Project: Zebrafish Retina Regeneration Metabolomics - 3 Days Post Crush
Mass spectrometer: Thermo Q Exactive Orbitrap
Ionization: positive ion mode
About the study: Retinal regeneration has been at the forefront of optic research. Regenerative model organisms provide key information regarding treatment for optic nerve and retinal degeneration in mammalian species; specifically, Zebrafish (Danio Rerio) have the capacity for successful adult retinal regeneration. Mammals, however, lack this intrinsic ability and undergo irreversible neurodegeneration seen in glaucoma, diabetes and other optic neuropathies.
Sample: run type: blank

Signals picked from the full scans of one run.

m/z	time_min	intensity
183.078	0.71	2.9e5
240.144	0.71	1.0e5
109.102	0.73	3.2e5
185.115	0.73	2.9e5
180.159	0.73	2.3e5
101.097	0.73	1.4e5
113.096	0.73	1.4e5
108.074	0.73	6.2e4
73.065	0.74	3.4e6
131.107	0.74	1.3e6
171.099	0.74	7.0e5
150.121	0.74	6.8e5
166.144	0.74	3.6e5
117.091	0.76	1.7e6
207.123	0.76	7.0e4
229.143	0.76	6.0e4
136.105	0.78	8.8e5
152.128	0.78	4.8e5
122.097	0.80	1.6e7
224.149	0.81	6.7e4
230.175	0.81	6.1e4
135.102	0.83	7.6e6
122.094	0.83	1.3e5
157.083	0.87	7.5e5
114.092	0.88	1.5e7
115.089	0.88	5.6e4
217.103	0.90	5.7e4
122.097	0.95	1.7e7
137.107	0.97	1.1e5
172.058	0.99	1.2e5
150.076	0.99	7.2e4
97.040	0.99	6.8e4
88.040	0.99	6.5e4
122.097	1.02	1.9e7
108.081	1.02	1.4e7
217.107	1.04	5.9e6
149.117	1.04	7.7e5
123.055	1.04	6.8e5
163.133	1.08	1.8e6
195.123	1.09	3.6e6
212.149	1.09	1.1e5
137.107	1.11	9.2e4
239.149	1.14	2.6e6
256.175	1.14	5.3e5
108.079	1.14	1.2e5
114.092	1.20	8.2e6
300.201	1.20	7.8e5
283.175	1.20	5.9e5
114.092	1.23	8.0e6
122.097	1.28	1.7e7
217.107	1.28	5.9e6
163.133	1.28	1.8e6
344.228	1.28	3.0e5
327.201	1.28	6.8e4
137.107	1.30	1.1e5
114.092	1.39	8.1e6
149.117	1.41	5.6e5
217.107	1.42	6.0e6
163.133	1.44	1.7e6
137.107	1.44	1.2e5
114.092	1.46	8.2e6
114.092	1.49	8.1e6
122.097	1.55	1.7e7
217.107	1.55	5.7e6
137.107	1.60	1.1e5
149.117	1.70	4.8e5
137.107	1.81	1.1e5
108.083	1.81	8.5e4
287.150	1.84	5.8e4
122.097	1.90	1.6e7
108.081	1.90	1.2e7
163.133	1.90	1.6e6
149.117	1.90	4.6e5
282.191	1.93	6.7e4
114.094	1.98	6.3e4
217.107	2.03	5.8e6
108.081	2.07	1.2e7
163.133	2.07	1.6e6
122.097	2.14	1.5e7
163.133	2.21	1.6e6
122.099	2.30	1.3e5
151.123	2.30	6.8e4
114.092	2.31	7.7e6
149.117	2.33	4.4e5
137.107	2.33	1.1e5
272.222	2.35	1.1e5
149.117	2.47	4.3e5
122.097	2.49	1.6e7
108.081	2.49	1.2e7
137.107	2.49	1.0e5
163.133	2.51	1.5e6
114.092	2.52	7.4e6
136.062	2.54	1.5e5
122.097	2.56	1.7e7
217.107	2.59	5.8e6
137.107	2.61	9.4e4
108.081	2.65	1.3e7
149.117	2.68	4.7e5
114.092	2.73	8.1e6
332.331	2.75	3.0e5
